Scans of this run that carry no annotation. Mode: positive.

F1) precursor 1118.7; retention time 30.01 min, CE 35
ms2 <- data.frame(Mz = c(647.9, 709.4, 793.3, 794.3, 954.4, 956.3, 1050.6, 1064.3, 1082.5, 1100.5),
  y = c(17, 26, 17, 34, 15, 100, 17, 12, 22, 14))

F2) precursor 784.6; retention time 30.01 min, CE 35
ms2 <- data.frame(Mz = c(277.1, 502.3, 520.5, 522.6, 599.6, 643.0, 644.8, 655.4, 689.1, 766.2),
  y = c(43, 100, 57, 57, 32, 76, 35, 43, 48, 41))

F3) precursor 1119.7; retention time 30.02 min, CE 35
ms2 <- data.frame(Mz = c(440.3, 793.6, 795.6, 873.3, 937.4, 957.5, 987.7),
  y = c(35, 29, 100, 8, 11, 51, 16))

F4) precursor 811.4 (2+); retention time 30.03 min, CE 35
ms2 <- data.frame(Mz = c(666.2, 680.4, 722.7, 737.0, 738.0, 788.6, 793.6, 1164.6, 1165.5, 1222.5),
  y = c(9, 47, 11, 100, 6, 19, 8, 8, 14, 6))

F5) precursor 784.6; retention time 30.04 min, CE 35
ms2 <- data.frame(Mz = c(293.5, 365.7, 439.9, 488.3, 502.3, 504.3, 520.2, 724.7, 752.5, 766.3),
  y = c(26, 20, 19, 62, 43, 100, 54, 62, 47, 22))

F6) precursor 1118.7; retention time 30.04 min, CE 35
ms2 <- data.frame(Mz = c(410.2, 665.5, 671.6, 776.5, 793.4, 794.5, 902.7, 955.1, 956.3, 1064.2),
  y = c(34, 14, 45, 15, 18, 99, 24, 14, 100, 16))

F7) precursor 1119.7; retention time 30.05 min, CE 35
ms2 <- data.frame(Mz = c(599.4, 633.2, 776.1, 795.2, 858.7, 939.6, 957.3, 1083.3, 1101.6),
  y = c(21, 20, 36, 100, 16, 8, 53, 25, 11))

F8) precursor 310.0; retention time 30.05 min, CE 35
ms2 <- data.frame(Mz = c(177.0, 202.0, 204.0, 209.2, 244.0, 245.1, 246.1, 247.2, 268.0, 282.0),
  y = c(7, 8, 18, 6, 27, 6, 53, 9, 38, 100))

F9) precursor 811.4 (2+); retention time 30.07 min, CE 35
ms2 <- data.frame(Mz = c(666.5, 680.2, 681.0, 723.0, 736.9, 788.3, 794.0, 1164.5, 1165.5, 1222.6),
  y = c(11, 46, 10, 10, 100, 15, 6, 8, 16, 6))

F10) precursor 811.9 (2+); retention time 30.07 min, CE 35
ms2 <- data.frame(Mz = c(680.2, 681.0, 723.5, 736.6, 737.3, 737.9, 789.0, 794.1, 1165.5, 1166.6),
  y = c(38, 56, 17, 42, 100, 38, 41, 18, 15, 18))

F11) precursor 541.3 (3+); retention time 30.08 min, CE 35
ms2 <- data.frame(Mz = c(491.4, 498.0, 509.7, 525.7, 679.8, 736.5, 737.4),
  y = c(13, 5, 8, 6, 3, 100, 3))

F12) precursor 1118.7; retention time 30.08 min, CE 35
ms2 <- data.frame(Mz = c(673.5, 687.2, 776.0, 792.9, 794.0, 920.4, 955.3, 956.2, 1082.7, 1100.1),
  y = c(33, 31, 34, 16, 100, 29, 44, 87, 16, 23))

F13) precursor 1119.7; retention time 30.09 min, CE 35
ms2 <- data.frame(Mz = c(795.6, 861.7, 956.2, 957.5, 1101.8),
  y = c(84, 36, 22, 100, 53))

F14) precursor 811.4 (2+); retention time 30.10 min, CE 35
ms2 <- data.frame(Mz = c(666.2, 680.3, 681.0, 723.0, 736.9, 788.6, 794.1, 1164.5, 1165.5, 1222.6),
  y = c(10, 45, 8, 14, 100, 16, 7, 6, 14, 7))

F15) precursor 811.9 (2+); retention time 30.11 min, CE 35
ms2 <- data.frame(Mz = c(666.2, 666.9, 680.8, 723.5, 737.2, 738.0, 789.0, 794.1, 1165.5, 1166.5),
  y = c(6, 7, 53, 10, 100, 14, 22, 10, 10, 12))

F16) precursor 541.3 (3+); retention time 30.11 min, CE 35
ms2 <- data.frame(Mz = c(491.4, 497.8, 509.7, 525.5, 680.0, 736.5, 737.4),
  y = c(12, 4, 10, 7, 5, 100, 3))

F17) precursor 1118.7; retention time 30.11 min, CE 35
ms2 <- data.frame(Mz = c(584.4, 763.7, 795.2, 893.6, 1025.7, 1075.8, 1083.4),
  y = c(36, 30, 21, 30, 100, 16, 29))

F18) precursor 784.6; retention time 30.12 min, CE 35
ms2 <- data.frame(Mz = c(264.3, 502.3, 522.3, 553.8, 622.9, 643.5, 725.5, 730.0, 767.2, 775.8),
  y = c(30, 100, 17, 28, 53, 17, 38, 55, 46, 39))

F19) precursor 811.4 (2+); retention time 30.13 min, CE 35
ms2 <- data.frame(Mz = c(666.4, 679.9, 680.5, 723.0, 728.2, 736.8, 737.5, 788.5, 793.6, 1165.6),
  y = c(10, 12, 50, 13, 9, 100, 34, 29, 10, 17))

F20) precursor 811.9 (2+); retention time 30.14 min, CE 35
ms2 <- data.frame(Mz = c(667.0, 680.2, 681.0, 723.7, 736.9, 737.5, 789.0, 794.3, 1165.6, 1166.5),
  y = c(13, 29, 58, 14, 67, 100, 26, 19, 13, 18))

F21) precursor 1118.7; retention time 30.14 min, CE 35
ms2 <- data.frame(Mz = c(518.9, 598.3, 617.6, 1069.3, 1101.5, 1103.4),
  y = c(42, 81, 99, 57, 35, 100))

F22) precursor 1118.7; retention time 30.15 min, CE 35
ms2 <- data.frame(Mz = c(353.2, 367.4, 500.2, 667.6, 955.3, 1012.1, 1059.4, 1081.1, 1082.5, 1100.6),
  y = c(24, 55, 38, 28, 53, 60, 62, 47, 100, 65))

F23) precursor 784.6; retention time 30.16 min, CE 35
ms2 <- data.frame(Mz = c(443.1, 454.3, 471.7, 504.3, 522.4, 643.4, 709.7, 743.8, 752.1, 766.5),
  y = c(27, 29, 23, 21, 39, 29, 34, 100, 72, 53))

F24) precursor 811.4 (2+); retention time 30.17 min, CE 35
ms2 <- data.frame(Mz = c(666.2, 680.2, 681.0, 723.0, 736.8, 737.7, 788.6, 793.7, 1164.6, 1165.5),
  y = c(12, 52, 14, 15, 100, 30, 27, 12, 9, 21))

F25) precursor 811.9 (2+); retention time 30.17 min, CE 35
ms2 <- data.frame(Mz = c(666.6, 680.2, 680.9, 723.5, 736.7, 737.6, 788.8, 794.3, 1165.5, 1166.4),
  y = c(13, 21, 42, 15, 28, 100, 15, 8, 11, 13))

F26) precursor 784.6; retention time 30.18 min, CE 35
ms2 <- data.frame(Mz = c(309.4, 312.2, 387.4, 502.6, 504.6, 643.4, 720.4, 728.6, 748.3, 766.4),
  y = c(40, 34, 30, 60, 63, 46, 22, 30, 22, 100))

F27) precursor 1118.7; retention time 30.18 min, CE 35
ms2 <- data.frame(Mz = c(541.1, 639.5, 667.3, 956.6, 998.8, 1073.9, 1082.5, 1100.5),
  y = c(14, 51, 38, 78, 100, 57, 33, 42))

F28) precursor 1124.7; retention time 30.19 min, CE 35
ms2 <- data.frame(Mz = c(994.5, 995.6, 1038.6, 1065.7, 1066.6, 1067.6, 1096.6, 1105.9, 1106.6),
  y = c(2, 10, 3, 20, 100, 3, 4, 6, 25))

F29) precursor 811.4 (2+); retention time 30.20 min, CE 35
ms2 <- data.frame(Mz = c(666.2, 680.2, 681.0, 723.0, 728.0, 736.9, 788.3, 789.0, 1066.5, 1165.5),
  y = c(10, 41, 11, 12, 6, 100, 11, 7, 6, 14))

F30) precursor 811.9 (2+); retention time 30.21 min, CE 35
ms2 <- data.frame(Mz = c(666.2, 680.6, 681.5, 736.3, 737.3, 738.1, 789.0, 794.2, 1165.5, 1166.5),
  y = c(8, 56, 10, 12, 100, 15, 21, 11, 10, 12))

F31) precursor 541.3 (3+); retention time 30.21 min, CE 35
ms2 <- data.frame(Mz = c(491.3, 497.7, 498.4, 509.7, 525.5, 582.9, 680.1, 736.6, 737.5),
  y = c(11, 3, 2, 8, 7, 3, 5, 100, 3))

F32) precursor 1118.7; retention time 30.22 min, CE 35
ms2 <- data.frame(Mz = c(992.0),
  y = c(100))

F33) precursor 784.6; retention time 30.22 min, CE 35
ms2 <- data.frame(Mz = c(504.6, 520.2, 604.3, 643.7, 671.2, 690.3, 728.5, 743.6, 766.1, 767.3),
  y = c(86, 100, 61, 70, 34, 71, 61, 35, 76, 35))

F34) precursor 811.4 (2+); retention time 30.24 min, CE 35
ms2 <- data.frame(Mz = c(666.3, 679.9, 680.5, 723.1, 736.8, 737.5, 788.5, 793.7, 1066.5, 1165.5),
  y = c(9, 10, 51, 17, 100, 24, 21, 11, 8, 16))

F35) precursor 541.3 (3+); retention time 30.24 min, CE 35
ms2 <- data.frame(Mz = c(491.3, 498.0, 509.8, 525.8, 582.7, 679.8, 680.5, 736.5),
  y = c(12, 4, 9, 5, 2, 3, 2, 100))

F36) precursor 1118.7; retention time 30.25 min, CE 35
ms2 <- data.frame(Mz = c(668.3, 708.9, 794.1, 801.3, 895.4, 1019.3, 1032.5, 1068.8, 1074.4, 1082.4),
  y = c(42, 25, 47, 34, 11, 66, 23, 36, 100, 34))

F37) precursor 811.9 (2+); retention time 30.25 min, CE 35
ms2 <- data.frame(Mz = c(680.2, 681.0, 723.4, 728.6, 736.6, 737.4, 788.9, 794.2, 1165.5, 1166.5),
  y = c(21, 39, 13, 9, 29, 100, 20, 8, 12, 15))

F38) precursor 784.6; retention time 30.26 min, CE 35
ms2 <- data.frame(Mz = c(376.3, 433.4, 502.4, 504.4, 520.3, 587.7, 601.4, 643.3, 734.9, 766.7),
  y = c(25, 49, 100, 49, 39, 35, 22, 41, 28, 29))

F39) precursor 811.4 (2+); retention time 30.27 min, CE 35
ms2 <- data.frame(Mz = c(666.2, 680.2, 681.0, 722.8, 736.8, 737.5, 788.3, 793.6, 1164.5, 1165.5),
  y = c(13, 51, 14, 16, 100, 30, 17, 12, 9, 20))

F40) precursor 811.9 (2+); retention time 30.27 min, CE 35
ms2 <- data.frame(Mz = c(666.9, 679.9, 680.7, 723.5, 736.8, 737.5, 788.8, 794.1, 1165.5, 1166.5),
  y = c(12, 12, 53, 14, 51, 100, 21, 12, 11, 17))

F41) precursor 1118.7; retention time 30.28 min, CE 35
ms2 <- data.frame(Mz = c(339.2, 647.9, 682.2, 814.3, 890.6, 1050.3),
  y = c(26, 17, 99, 79, 100, 37))

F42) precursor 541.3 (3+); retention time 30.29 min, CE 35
ms2 <- data.frame(Mz = c(456.3, 491.3, 498.0, 509.7, 525.6, 582.8, 626.3, 680.0, 736.3, 736.9),
  y = c(3, 16, 6, 15, 11, 3, 3, 7, 100, 74))

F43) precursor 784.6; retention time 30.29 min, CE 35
ms2 <- data.frame(Mz = c(301.4, 478.4, 502.3, 504.4, 520.4, 575.5, 599.4, 616.2, 733.4, 767.3),
  y = c(48, 50, 83, 87, 100, 56, 64, 64, 74, 99))

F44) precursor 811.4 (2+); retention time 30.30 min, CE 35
ms2 <- data.frame(Mz = c(666.2, 680.0, 680.6, 723.0, 736.8, 737.5, 788.3, 1066.4, 1165.5, 1222.5),
  y = c(12, 16, 40, 14, 100, 22, 19, 8, 17, 8))

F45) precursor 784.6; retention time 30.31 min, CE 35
ms2 <- data.frame(Mz = c(400.9, 504.3, 520.4, 522.4, 599.3, 631.3, 643.1, 731.5, 746.2, 761.7),
  y = c(29, 100, 71, 40, 45, 29, 38, 46, 49, 29))

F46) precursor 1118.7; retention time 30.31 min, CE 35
ms2 <- data.frame(Mz = c(668.1, 779.5, 967.3, 1050.3, 1100.3),
  y = c(29, 50, 100, 41, 16))

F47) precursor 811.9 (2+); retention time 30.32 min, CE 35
ms2 <- data.frame(Mz = c(666.9, 680.0, 680.7, 681.4, 723.5, 737.2, 738.0, 789.0, 1165.6, 1166.6),
  y = c(12, 11, 36, 12, 12, 100, 17, 23, 9, 12))

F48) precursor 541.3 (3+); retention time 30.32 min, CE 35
ms2 <- data.frame(Mz = c(491.3, 497.9, 509.7, 525.7, 680.0, 736.6),
  y = c(12, 4, 10, 5, 5, 100))

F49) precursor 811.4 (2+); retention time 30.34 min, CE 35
ms2 <- data.frame(Mz = c(666.2, 680.4, 722.9, 736.9, 788.5, 794.0, 1066.5, 1164.6, 1165.6, 1222.5),
  y = c(11, 47, 13, 100, 21, 7, 8, 10, 15, 7))

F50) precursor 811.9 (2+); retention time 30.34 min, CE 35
ms2 <- data.frame(Mz = c(667.0, 680.1, 680.8, 681.4, 723.1, 737.1, 738.0, 788.9, 1165.5, 1166.5),
  y = c(9, 17, 40, 9, 12, 100, 24, 21, 9, 13))

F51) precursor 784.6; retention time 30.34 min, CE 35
ms2 <- data.frame(Mz = c(504.5, 520.3, 522.4, 572.3, 601.4, 686.4, 688.1, 726.7, 741.6, 766.3),
  y = c(100, 43, 50, 18, 20, 25, 13, 22, 10, 68))

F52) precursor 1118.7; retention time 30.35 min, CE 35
ms2 <- data.frame(Mz = c(369.5, 1100.5, 1104.3),
  y = c(100, 70, 78))

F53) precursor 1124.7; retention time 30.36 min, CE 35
ms2 <- data.frame(Mz = c(995.6, 1038.6, 1065.8, 1066.6, 1067.6, 1096.6, 1106.0, 1106.7),
  y = c(6, 4, 12, 100, 3, 4, 4, 22))

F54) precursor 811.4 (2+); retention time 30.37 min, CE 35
ms2 <- data.frame(Mz = c(666.2, 680.2, 680.9, 722.9, 736.9, 788.3, 789.1, 793.6, 1164.6, 1165.5),
  y = c(11, 36, 17, 12, 100, 15, 8, 11, 8, 14))

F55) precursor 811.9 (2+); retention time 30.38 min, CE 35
ms2 <- data.frame(Mz = c(666.7, 680.1, 680.9, 723.7, 736.8, 737.5, 788.9, 794.0, 1165.5, 1166.5),
  y = c(14, 18, 45, 13, 37, 100, 26, 13, 9, 15))

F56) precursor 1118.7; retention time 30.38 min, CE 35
ms2 <- data.frame(Mz = c(574.0, 622.6, 666.2, 667.3, 957.3),
  y = c(21, 19, 100, 39, 46))

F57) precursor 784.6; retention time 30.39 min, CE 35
ms2 <- data.frame(Mz = c(502.4, 504.5, 606.2, 643.5, 686.6, 700.9, 702.6, 703.8, 752.1, 757.1),
  y = c(96, 80, 39, 100, 43, 27, 35, 49, 71, 28))

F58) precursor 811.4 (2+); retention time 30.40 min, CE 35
ms2 <- data.frame(Mz = c(666.5, 680.2, 681.0, 722.7, 736.7, 737.5, 788.5, 1066.4, 1164.4, 1165.5),
  y = c(13, 48, 14, 14, 100, 42, 21, 9, 9, 20))

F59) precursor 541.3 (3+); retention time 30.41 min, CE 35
ms2 <- data.frame(Mz = c(491.3, 497.9, 509.7, 525.7, 582.9, 680.1, 736.5),
  y = c(13, 3, 8, 4, 3, 4, 100))

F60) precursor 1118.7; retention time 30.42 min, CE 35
ms2 <- data.frame(Mz = c(502.2, 680.5, 794.1, 795.4, 936.5),
  y = c(46, 10, 43, 100, 63))

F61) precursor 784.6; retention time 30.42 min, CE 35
ms2 <- data.frame(Mz = c(502.2, 504.4, 522.2, 570.5, 601.7, 640.1, 643.3, 671.3, 679.0, 765.0),
  y = c(23, 100, 26, 30, 21, 12, 43, 46, 27, 21))

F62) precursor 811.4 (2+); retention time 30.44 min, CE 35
ms2 <- data.frame(Mz = c(666.2, 680.2, 680.9, 722.8, 736.7, 737.5, 788.3, 793.6, 1164.5, 1165.5),
  y = c(12, 49, 12, 13, 100, 24, 19, 11, 10, 17))

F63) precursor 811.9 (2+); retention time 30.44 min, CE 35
ms2 <- data.frame(Mz = c(667.0, 680.2, 680.9, 723.5, 737.1, 737.8, 788.9, 794.5, 1165.5, 1166.5),
  y = c(11, 23, 43, 12, 100, 22, 22, 9, 8, 15))

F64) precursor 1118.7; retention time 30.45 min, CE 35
ms2 <- data.frame(Mz = c(610.3, 956.1, 989.4, 1089.0, 1100.2),
  y = c(100, 55, 52, 71, 89))

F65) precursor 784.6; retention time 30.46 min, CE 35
ms2 <- data.frame(Mz = c(345.3, 502.5, 520.1, 522.4, 601.3, 702.2, 711.3, 713.3, 724.5, 766.5),
  y = c(26, 44, 100, 68, 70, 57, 36, 35, 26, 31))

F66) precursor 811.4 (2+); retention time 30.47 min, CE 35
ms2 <- data.frame(Mz = c(666.4, 680.4, 722.9, 736.8, 737.5, 788.4, 794.1, 1164.5, 1165.5, 1222.6),
  y = c(21, 74, 16, 100, 38, 20, 13, 10, 20, 10))

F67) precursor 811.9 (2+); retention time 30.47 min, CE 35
ms2 <- data.frame(Mz = c(666.9, 680.6, 681.5, 723.5, 737.1, 737.9, 789.0, 794.5, 1165.5, 1166.5),
  y = c(11, 55, 8, 17, 100, 26, 23, 9, 14, 14))

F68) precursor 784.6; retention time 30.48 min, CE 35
ms2 <- data.frame(Mz = c(353.1, 502.5, 504.4, 520.5, 522.6, 576.4, 671.4, 743.2, 766.2, 780.8),
  y = c(14, 34, 100, 49, 39, 14, 15, 14, 63, 39))

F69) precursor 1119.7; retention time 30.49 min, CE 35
ms2 <- data.frame(Mz = c(955.8, 1003.6, 1083.3, 1084.3, 1101.2, 1102.7),
  y = c(95, 47, 35, 100, 82, 88))

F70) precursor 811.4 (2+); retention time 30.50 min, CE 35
ms2 <- data.frame(Mz = c(666.3, 680.5, 722.8, 736.9, 737.9, 788.6, 793.6, 1164.7, 1165.5, 1222.5),
  y = c(11, 60, 11, 100, 5, 20, 10, 8, 17, 6))

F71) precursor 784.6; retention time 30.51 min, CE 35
ms2 <- data.frame(Mz = c(308.4, 462.8, 504.4, 520.6, 522.2, 636.2, 698.4, 724.3, 725.3, 741.2),
  y = c(35, 64, 100, 54, 35, 71, 36, 49, 45, 68))

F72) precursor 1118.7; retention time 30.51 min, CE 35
ms2 <- data.frame(Mz = c(648.4, 795.4, 942.5),
  y = c(100, 67, 56))

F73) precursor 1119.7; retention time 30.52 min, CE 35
ms2 <- data.frame(Mz = c(537.0, 557.4, 745.2, 1027.1),
  y = c(46, 28, 100, 49))

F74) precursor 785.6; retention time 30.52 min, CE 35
ms2 <- data.frame(Mz = c(446.4, 502.4, 503.4, 504.2, 553.3, 643.5, 644.8, 701.8, 705.1, 757.5),
  y = c(16, 52, 64, 17, 100, 18, 20, 39, 23, 23))

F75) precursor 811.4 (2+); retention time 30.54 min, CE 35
ms2 <- data.frame(Mz = c(666.5, 680.2, 681.0, 722.8, 736.8, 737.4, 788.3, 793.9, 1164.5, 1165.5),
  y = c(15, 51, 13, 10, 100, 32, 16, 10, 9, 19))

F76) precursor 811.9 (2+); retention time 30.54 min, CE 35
ms2 <- data.frame(Mz = c(666.6, 680.0, 680.8, 723.6, 736.7, 737.5, 788.8, 794.1, 1165.7, 1166.6),
  y = c(15, 11, 47, 13, 44, 100, 19, 12, 12, 13))

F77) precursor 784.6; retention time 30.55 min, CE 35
ms2 <- data.frame(Mz = c(415.5, 502.4, 529.2, 550.3, 554.3, 643.6, 686.2, 717.6, 752.3, 766.3),
  y = c(29, 63, 49, 29, 31, 28, 43, 47, 40, 100))

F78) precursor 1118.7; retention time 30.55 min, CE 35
ms2 <- data.frame(Mz = c(668.4, 719.5, 769.4, 938.6, 1051.8, 1099.5, 1109.1),
  y = c(38, 26, 69, 32, 57, 100, 40))

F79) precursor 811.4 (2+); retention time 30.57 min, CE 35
ms2 <- data.frame(Mz = c(666.3, 680.4, 722.9, 736.9, 788.5, 793.6, 1066.5, 1164.5, 1165.5, 1222.5),
  y = c(14, 49, 15, 100, 22, 12, 6, 7, 14, 8))

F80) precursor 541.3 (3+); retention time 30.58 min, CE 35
ms2 <- data.frame(Mz = c(491.3, 497.9, 509.8, 525.6, 582.7, 680.0, 736.5),
  y = c(10, 4, 9, 6, 2, 4, 100))

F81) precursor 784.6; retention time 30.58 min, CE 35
ms2 <- data.frame(Mz = c(502.3, 504.3, 522.4, 601.4, 643.4, 656.1, 697.2, 716.6, 726.3, 734.3),
  y = c(61, 100, 42, 41, 39, 47, 36, 32, 36, 84))

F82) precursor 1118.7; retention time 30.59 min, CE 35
ms2 <- data.frame(Mz = c(547.0, 588.5, 666.6, 668.6, 682.2, 763.5, 791.8, 956.2, 1047.1, 1115.0),
  y = c(39, 28, 10, 14, 27, 22, 12, 100, 32, 52))

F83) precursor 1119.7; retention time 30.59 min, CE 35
ms2 <- data.frame(Mz = c(819.4, 931.5, 990.9, 1001.4),
  y = c(84, 100, 59, 59))

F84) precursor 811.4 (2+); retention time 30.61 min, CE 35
ms2 <- data.frame(Mz = c(666.6, 680.3, 722.8, 736.4, 737.0, 788.5, 793.6, 1164.6, 1165.5, 1222.5),
  y = c(9, 55, 13, 17, 100, 18, 8, 10, 17, 9))

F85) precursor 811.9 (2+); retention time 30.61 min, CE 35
ms2 <- data.frame(Mz = c(666.9, 680.1, 680.9, 723.5, 736.8, 737.5, 788.9, 794.1, 1165.6, 1166.5),
  y = c(9, 23, 50, 13, 44, 100, 25, 15, 12, 18))

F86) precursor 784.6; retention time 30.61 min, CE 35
ms2 <- data.frame(Mz = c(502.3, 504.1, 522.3, 553.5, 579.8, 671.2, 720.6, 743.5, 766.0, 767.0),
  y = c(52, 95, 30, 64, 28, 27, 47, 39, 100, 35))

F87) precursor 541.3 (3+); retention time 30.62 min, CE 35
ms2 <- data.frame(Mz = c(491.3, 497.9, 509.7, 525.7, 680.1, 736.5),
  y = c(14, 4, 9, 5, 5, 100))

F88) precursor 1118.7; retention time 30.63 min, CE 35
ms2 <- data.frame(Mz = c(669.5, 763.2, 794.2, 956.1, 1066.8, 1082.4, 1099.7),
  y = c(9, 13, 89, 18, 100, 11, 34))

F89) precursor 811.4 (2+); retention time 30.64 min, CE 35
ms2 <- data.frame(Mz = c(666.2, 680.2, 681.0, 722.7, 736.8, 737.6, 788.3, 1066.5, 1164.7, 1165.6),
  y = c(14, 55, 16, 12, 100, 38, 17, 11, 11, 19))

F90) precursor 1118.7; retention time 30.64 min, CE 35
ms2 <- data.frame(Mz = c(655.3, 793.4, 794.6, 803.9, 901.1, 920.1, 954.2, 956.0, 1091.6, 1111.1),
  y = c(18, 31, 23, 23, 12, 26, 19, 100, 15, 21))

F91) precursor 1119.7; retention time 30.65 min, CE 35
ms2 <- data.frame(Mz = c(581.6, 727.3, 795.1, 912.7, 957.4, 1010.1, 1021.4, 1026.8),
  y = c(20, 68, 52, 56, 100, 22, 96, 43))

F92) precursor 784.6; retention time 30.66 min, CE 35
ms2 <- data.frame(Mz = c(502.4, 504.6, 520.4, 555.4, 559.4, 643.4, 685.6, 696.4, 739.5, 743.1),
  y = c(68, 100, 50, 72, 61, 35, 56, 79, 48, 52))

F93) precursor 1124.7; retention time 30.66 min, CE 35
ms2 <- data.frame(Mz = c(995.6, 1038.7, 1065.7, 1066.6, 1067.7, 1096.5, 1106.0, 1106.6),
  y = c(7, 3, 16, 100, 4, 5, 4, 26))

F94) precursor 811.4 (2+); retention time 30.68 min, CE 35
ms2 <- data.frame(Mz = c(666.2, 680.2, 681.0, 723.0, 736.8, 737.5, 788.5, 793.5, 1165.5, 1222.6),
  y = c(14, 55, 14, 20, 100, 29, 24, 12, 19, 13))

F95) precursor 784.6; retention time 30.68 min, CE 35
ms2 <- data.frame(Mz = c(502.6, 504.5, 522.3, 609.3, 610.4, 637.2, 643.5, 701.9, 756.6, 766.6),
  y = c(51, 100, 49, 38, 38, 53, 97, 47, 43, 41))

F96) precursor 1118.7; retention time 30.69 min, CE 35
ms2 <- data.frame(Mz = c(366.5, 641.7, 665.3, 672.4, 783.5, 793.2, 794.4, 818.3, 858.7, 956.1),
  y = c(9, 8, 12, 8, 8, 28, 59, 17, 15, 100))

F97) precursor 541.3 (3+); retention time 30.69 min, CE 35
ms2 <- data.frame(Mz = c(491.3, 497.7, 509.7, 525.7, 582.8, 680.0, 736.5),
  y = c(13, 3, 9, 6, 2, 5, 100))

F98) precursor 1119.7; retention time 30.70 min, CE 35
ms2 <- data.frame(Mz = c(705.5, 795.4, 884.6, 927.7, 955.6, 956.8, 957.5, 964.2, 1082.8, 1101.2),
  y = c(23, 20, 28, 19, 33, 100, 67, 22, 15, 23))

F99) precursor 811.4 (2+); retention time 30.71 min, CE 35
ms2 <- data.frame(Mz = c(666.5, 679.9, 680.6, 722.8, 736.9, 788.5, 793.6, 1164.4, 1165.6, 1222.6),
  y = c(11, 11, 38, 8, 100, 23, 7, 7, 19, 7))

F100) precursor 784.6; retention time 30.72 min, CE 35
ms2 <- data.frame(Mz = c(455.2, 474.0, 502.4, 504.5, 520.5, 643.1, 643.8, 681.3, 727.2, 752.7),
  y = c(24, 70, 100, 62, 43, 46, 34, 34, 49, 35))

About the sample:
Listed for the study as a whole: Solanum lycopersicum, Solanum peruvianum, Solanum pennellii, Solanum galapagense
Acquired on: LTQ-FT (Thermo Fisher Scientific)
Run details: cultivar: Furikoma; tissue: fruit; organism: Solanum lycopersicum
Dataset: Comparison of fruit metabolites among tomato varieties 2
